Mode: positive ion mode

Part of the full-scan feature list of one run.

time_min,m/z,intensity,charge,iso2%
2.34,438.588,1.3e4,3,-
2.34,622.326,8.2e3,-,-
2.34,178.132,5.5e3,-,-
2.34,622.573,5.1e3,-,-
2.34,442.993,4.7e3,2,-
2.34,443.244,3.9e3,-,-
2.35,590.318,5.4e3,-,-
2.35,498.066,3.8e3,-,-
2.35,498.263,3.1e3,-,-
2.35,271.916,2.7e3,-,-
2.35,414.908,1.6e4,3,-
2.35,439.581,3.6e3,-,-
2.35,590.062,3.5e3,2,-
2.35,416.239,3.3e3,-,-
2.35,621.854,3.0e3,-,-
2.36,325.519,6.7e3,-,-
2.36,567.089,3.8e3,-,-
2.36,487.774,3.5e3,2,-
2.36,708.113,3.3e3,2,-
2.37,708.357,4.8e3,2,-
2.37,566.894,4.2e3,-,-
2.37,386.628,4.1e3,2,-
2.37,708.106,2.8e3,-,-
2.38,441.332,1.1e4,1,-
2.38,577.261,9.3e3,1,-
2.38,274.968,3.3e3,-,-
2.38,114.090,5.5e3,-,-
2.38,173.928,3.5e3,-,-
2.38,278.027,3.0e3,-,-
2.40,437.261,1.0e4,2,-
2.40,129.978,5.0e3,-,-
2.40,230.889,2.8e3,-,-
2.41,218.974,4.9e3,-,-
2.41,346.224,2.7e3,-,-
2.41,89.507,3.9e3,-,-
2.42,261.140,7.2e3,-,-
2.42,269.160,6.9e3,-,-
2.42,368.229,6.7e3,-,-
2.42,437.568,6.2e3,3,-
2.42,184.618,4.1e3,-,-
2.42,655.852,3.2e3,2,-
2.42,442.557,1.1e4,3,-
2.42,257.975,7.0e3,-,-
2.42,547.623,4.3e3,-,-
2.42,450.219,3.0e3,3,-
2.42,596.321,2.9e3,-,-
2.43,572.628,3.7e3,-,-
2.43,301.074,2.9e3,-,-
2.43,282.903,3.4e3,-,-
2.43,429.722,3.3e3,-,-
2.43,90.526,3.2e3,-,-
2.44,218.977,4.8e3,-,-
2.44,282.907,3.4e3,-,-
2.44,300.201,3.2e3,-,-
2.44,241.976,3.0e3,-,-
2.44,429.468,3.0e3,2,-
2.44,686.320,2.8e3,-,-
2.45,155.155,8.4e3,1,-
2.45,529.796,8.1e3,-,-
2.45,530.287,4.6e3,2,-
2.45,505.269,3.1e3,-,-
2.45,403.893,7.2e3,-,-
2.45,404.221,4.3e3,-,-
2.45,316.212,4.1e3,-,-
2.46,272.936,8.7e3,-,-
2.46,257.979,6.4e3,-,-
2.46,605.327,4.0e3,2,-
2.46,137.971,2.6e3,-,-
2.46,447.526,3.7e3,3,-
2.46,278.024,2.6e3,-,-
2.47,434.875,7.3e3,3,-
2.47,506.269,6.6e3,2,-
2.47,506.519,6.4e3,2,-
2.47,547.952,6.2e3,3,-
2.47,651.804,3.8e3,2,-
2.47,256.954,3.2e3,-,-
2.47,473.896,3.0e3,-,-
2.47,319.135,2.6e3,-,-
2.48,461.250,9.1e3,3,-
2.48,309.175,6.5e3,-,-
2.48,236.070,5.2e3,-,-
2.48,167.548,4.5e3,-,-
2.48,405.219,2.6e3,-,-
2.48,458.554,5.8e3,3,-
2.48,218.974,5.3e3,-,-
2.48,300.660,4.1e3,-,-
2.48,691.371,3.9e3,2,-
2.49,534.746,6.6e3,2,-
2.49,301.119,5.9e3,-,-
2.49,477.561,4.0e3,3,-
2.49,274.965,3.7e3,-,-
2.49,145.000,3.1e3,-,-
2.49,535.238,2.9e3,-,-
2.49,384.773,1.2e4,2,-
2.50,128.019,1.6e4,-,-
2.50,522.288,1.2e4,1,-
2.50,174.021,9.5e3,-,-
2.50,505.261,4.2e3,-,-
2.51,465.234,5.1e3,-,-
2.51,268.660,3.5e3,-,-
2.51,364.189,3.9e3,-,-
2.52,318.876,1.4e4,-,-
2.52,88.021,1.2e4,-,-
2.52,188.918,1.1e4,-,-
2.52,231.907,1.0e4,-,-
2.52,120.080,9.0e3,-,-
2.52,100.111,7.9e3,-,-
2.52,77.037,6.1e3,-,-
2.52,192.939,5.0e3,-,-
2.52,216.951,3.1e3,-,-
2.52,302.078,2.9e3,-,-
2.52,255.945,1.7e4,-,-
2.52,585.374,1.2e4,1,-
2.52,167.549,5.2e3,-,-
2.52,293.191,4.9e3,2,-
2.52,364.184,4.4e3,-,-
2.52,307.907,2.7e3,-,-
2.53,517.910,5.8e3,1,-
2.53,784.846,3.3e3,2,-
2.53,617.324,3.0e3,-,-
2.53,393.435,2.6e3,-,-
2.53,535.881,6.3e3,3,-
2.53,490.207,4.8e3,-,-
2.53,518.576,4.2e3,3,-
2.53,511.916,4.0e3,-,-
2.53,388.683,3.9e3,2,-
2.53,530.554,3.4e3,-,-
2.53,388.935,3.2e3,-,-
2.53,490.550,2.7e3,-,-
2.54,396.875,8.4e3,3,-
2.54,130.158,5.5e3,-,-
2.54,145.004,2.9e3,-,-
2.56,177.952,6.8e3,-,-
2.56,365.156,5.1e3,1,-
2.56,289.927,2.9e3,-,-
2.56,471.218,2.6e3,2,-
2.56,282.907,3.6e3,-,-
2.56,302.927,3.4e3,-,-
2.56,344.692,3.3e3,-,-
2.56,186.035,2.9e3,-,-
2.57,139.017,1.0e4,-,-
2.57,256.958,3.7e3,-,-
2.57,547.757,6.3e3,2,-
2.58,491.755,4.8e3,-,-
2.58,301.077,2.7e3,-,-
2.58,273.951,8.0e3,-,-
2.58,377.552,6.0e3,3,-
2.59,257.975,6.7e3,-,-
2.59,137.970,2.8e3,-,-
2.59,583.281,4.8e3,2,-
2.59,246.170,4.1e3,-,-
2.60,771.067,4.3e3,-,-
2.60,385.147,3.0e3,-,-
2.60,363.159,2.7e3,-,-
2.60,660.922,6.9e3,-,-
2.60,770.737,6.8e3,-,-
2.60,827.749,6.8e3,-,-
2.60,993.705,5.8e3,-,-
2.60,660.629,5.7e3,-,-
2.60,770.567,5.2e3,3,-
2.60,661.069,4.9e3,-,-
2.60,993.908,4.8e3,-,-
2.60,715.496,4.2e3,-,-
2.60,993.303,4.2e3,1,-
2.60,679.213,4.1e3,-,-
2.60,994.102,3.1e3,-,-
2.60,715.651,3.0e3,-,-
2.60,578.185,2.9e3,2,-
2.60,661.206,2.8e3,-,-
2.60,792.240,2.7e3,-,-
2.61,827.924,1.7e4,3,-
2.61,828.423,1.6e4,-,-
2.61,621.322,1.3e4,-,-
2.61,709.652,1.1e4,1,-
2.61,710.509,1.0e4,-,-
2.61,621.449,9.7e3,-,-
2.61,660.775,9.0e3,-,-
2.61,621.196,7.9e3,2,-
2.61,621.573,7.7e3,-,-
2.61,993.503,6.3e3,-,-
2.61,827.766,6.0e3,-,-
2.61,828.762,5.7e3,-,-
2.61,715.365,5.5e3,-,-
2.61,782.572,3.8e3,-,-
2.61,670.922,3.8e3,-,-
2.61,715.214,3.6e3,-,-
2.61,679.077,3.6e3,-,-
2.61,274.965,3.4e3,-,-
2.61,678.926,3.2e3,-,-
2.61,679.355,3.2e3,-,-
2.61,670.776,3.0e3,1,-
2.61,834.916,3.0e3,-,-
2.61,660.490,2.8e3,-,-
2.61,578.300,2.8e3,-,-
2.61,715.794,2.8e3,-,-
2.61,578.428,2.7e3,-,-
2.61,652.804,1.7e4,2,-
2.61,207.148,9.2e3,1,-
2.61,448.189,5.7e3,3,-
2.61,834.579,5.4e3,-,-
2.61,605.328,4.2e3,2,-
2.61,256.954,3.9e3,-,-
2.61,255.010,3.8e3,-,-
2.61,621.072,3.1e3,-,-
2.61,171.099,3.1e3,-,-
2.61,782.748,2.8e3,-,-
2.62,403.894,4.2e3,-,-
2.62,278.027,3.3e3,-,-
2.62,401.563,3.0e3,-,-
2.62,609.275,2.9e3,2,-
2.63,383.896,4.5e3,3,-
2.63,574.489,2.6e3,-,-
2.63,257.979,6.4e3,-,-
2.63,282.903,3.4e3,-,-
2.63,145.003,2.7e3,-,-
2.64,203.033,2.8e3,-,-
2.64,216.086,2.6e3,-,-
2.64,380.213,5.0e3,2,-
2.64,363.206,3.5e3,-,-
2.64,488.000,3.2e3,2,-
2.64,484.273,2.6e3,-,-
2.65,390.606,6.1e3,-,-
2.65,390.803,6.0e3,-,-
2.65,177.138,4.1e3,-,-
2.65,391.004,3.8e3,-,-
2.65,488.254,3.8e3,2,-
2.65,488.009,2.8e3,-,-
2.65,231.907,6.9e3,-,-
2.65,195.960,3.0e3,-,-
2.66,371.228,1.7e4,1,-
2.66,362.245,5.3e3,-,-
2.66,593.704,3.9e3,1,-
2.66,594.311,3.5e3,-,-
2.66,495.261,2.8e3,-,-
2.67,593.910,5.7e3,-,-
2.67,594.109,5.6e3,-,-
2.67,362.239,5.3e3,-,-
2.67,409.179,4.3e3,-,-
2.67,593.712,4.3e3,1,-
2.67,145.000,2.6e3,-,-
2.67,667.092,4.5e3,-,-
2.67,699.356,4.2e3,2,-
2.67,666.843,3.8e3,2,-
2.67,278.024,2.7e3,-,-
2.68,687.321,3.4e3,-,-
2.68,255.945,1.5e4,-,-
2.69,417.452,6.4e3,2,-
2.69,417.704,5.8e3,-,-
2.69,218.974,5.5e3,-,-
2.69,336.192,5.5e3,-,-
2.69,556.264,3.5e3,3,-
2.69,377.148,3.5e3,-,-
2.69,344.693,3.5e3,-,-
2.69,814.921,2.9e3,2,-
2.69,147.091,1.7e4,1,-
2.69,215.125,1.5e4,-,-
2.69,617.360,8.1e3,1,-
2.69,126.990,5.9e3,-,-
2.70,395.214,5.9e3,2,-
2.70,330.205,4.9e3,-,-
2.70,327.153,3.0e3,-,-
2.70,777.633,1.1e4,2,-
2.70,758.574,1.1e4,-,-
2.70,541.285,1.0e4,2,-
2.70,948.963,7.0e3,-,-
2.70,207.123,4.3e3,-,-
2.70,407.186,3.7e3,-,-
2.70,319.168,3.6e3,-,-
2.70,787.116,3.2e3,-,-
2.71,759.373,1.4e4,-,-
2.71,948.461,1.3e4,1,-
2.71,948.208,1.1e4,2,-
2.71,766.358,7.1e3,-,-
2.71,766.564,6.9e3,-,-
2.71,330.201,6.8e3,-,-
2.71,766.763,6.4e3,-,-
2.71,766.966,4.1e3,-,-
2.71,787.371,3.0e3,2,-
2.71,947.966,3.7e3,-,-
2.71,957.946,2.8e3,-,-
2.72,749.376,6.9e3,-,-
2.72,256.954,3.3e3,-,-
2.72,681.674,1.3e4,3,-
2.72,520.997,6.1e3,-,-
2.72,749.629,5.2e3,-,-
2.72,573.303,4.8e3,2,-
2.72,682.676,4.0e3,-,-
2.72,417.198,3.4e3,-,-
2.72,278.027,3.1e3,-,-
2.72,749.882,3.0e3,-,-
2.72,416.998,2.7e3,-,-
2.72,465.924,2.7e3,3,-
2.72,694.320,2.6e3,3,-
2.73,218.151,9.2e3,1,-
2.73,521.244,6.9e3,-,-
2.73,622.323,6.1e3,-,-
2.73,622.810,5.2e3,-,-
2.73,622.073,4.1e3,2,-
2.73,498.061,3.4e3,-,-
2.73,274.965,3.1e3,-,-
2.74,394.874,9.2e3,3,-
2.74,591.814,3.3e3,2,-
2.74,623.301,3.2e3,-,-
2.74,339.067,2.7e3,-,-
2.74,413.883,5.1e3,-,-
2.74,447.566,4.3e3,-,-
2.74,478.240,4.0e3,2,-
2.74,447.894,3.2e3,-,-
2.75,538.782,3.7e3,-,-
2.75,538.531,3.2e3,2,-
2.75,278.024,3.1e3,-,-
2.75,415.252,1.2e4,-,-
2.75,453.207,3.8e3,1,-
2.76,360.236,7.1e3,1,-
2.76,236.999,5.4e3,-,-
2.77,343.130,1.0e4,1,-
2.78,416.199,7.6e3,2,-
2.78,277.802,5.7e3,-,-
2.78,356.685,3.8e3,2,-
2.78,680.357,2.8e3,1,-
2.78,793.437,2.8e3,-,-
2.78,248.223,1.6e4,-,-
2.78,255.945,1.5e4,-,-
2.78,554.028,6.2e3,2,-
2.78,369.686,6.1e3,3,-
2.78,294.866,2.7e3,-,-
2.79,443.625,1.6e4,-,-
2.79,248.220,1.4e4,-,-
2.79,443.427,1.3e4,-,-
2.79,443.824,1.0e4,-,-
2.79,554.279,9.5e3,-,-
2.79,369.857,7.3e3,-,-
2.79,444.028,4.5e3,-,-
2.79,882.565,3.4e3,-,-
2.79,563.768,3.3e3,-,-
2.79,218.151,8.9e3,1,-
2.79,441.786,7.7e3,2,-
2.79,273.955,7.2e3,-,-
2.79,257.975,6.5e3,-,-
2.79,451.216,4.4e3,-,-
2.79,145.005,3.2e3,-,-
2.80,245.135,5.7e3,-,-
2.80,501.289,5.2e3,1,-
2.80,555.361,2.8e3,-,-
2.80,639.936,4.6e3,-,-
2.80,640.543,4.4e3,-,-
2.80,137.969,2.7e3,-,-
2.80,447.752,2.7e3,-,-
2.81,640.137,6.7e3,-,-
2.81,640.343,5.6e3,-,-
2.81,443.265,3.7e3,-,-
2.81,533.447,2.7e3,3,-
2.81,533.619,3.8e3,-,-
2.81,282.903,3.3e3,-,-
2.82,236.999,5.6e3,-,-
2.83,118.121,9.0e3,-,-
2.83,255.010,3.8e3,-,-
2.83,282.907,3.1e3,-,-
2.83,165.044,6.4e3,-,-
2.83,670.317,3.8e3,-,-
2.83,497.235,2.8e3,-,-
2.84,498.943,1.5e4,3,-
2.84,747.908,6.6e3,2,-
2.84,459.276,6.2e3,-,-
2.84,511.591,4.8e3,3,-
2.84,629.638,3.9e3,3,-
2.84,682.366,3.6e3,1,-
2.84,383.948,3.4e3,-,-
2.84,384.195,2.7e3,-,-
2.84,86.096,3.0e3,-,-
2.84,299.493,2.8e3,-,-
2.85,307.483,1.6e4,2,-
2.85,257.161,8.6e3,-,-
2.85,431.997,6.8e3,1,-
2.85,597.989,3.8e3,-,-
2.85,163.061,2.8e3,-,-
2.85,308.482,3.7e3,1,-
2.85,274.968,2.8e3,-,-
2.86,608.918,4.8e3,-,-
2.86,609.117,3.3e3,-,-
2.86,163.057,2.8e3,-,-
2.86,760.647,2.6e3,2,-
2.86,554.266,3.5e3,-,-
2.87,565.599,6.6e3,3,-
2.87,236.999,6.1e3,-,-
2.87,147.035,4.6e3,-,-
2.87,195.960,3.1e3,-,-
2.87,393.954,8.8e3,-,-
2.87,416.227,4.0e3,1,-
2.87,469.499,3.5e3,2,-
2.87,495.241,3.0e3,-,-
2.87,500.188,2.8e3,2,-
2.88,402.686,6.5e3,2,-
2.88,536.583,5.9e3,3,-
2.88,402.940,5.5e3,-,-
2.88,474.907,5.4e3,3,-
2.88,785.392,3.8e3,2,-
2.88,316.054,3.5e3,1,-
2.89,185.022,6.7e3,-,-
2.89,520.799,3.0e3,-,-
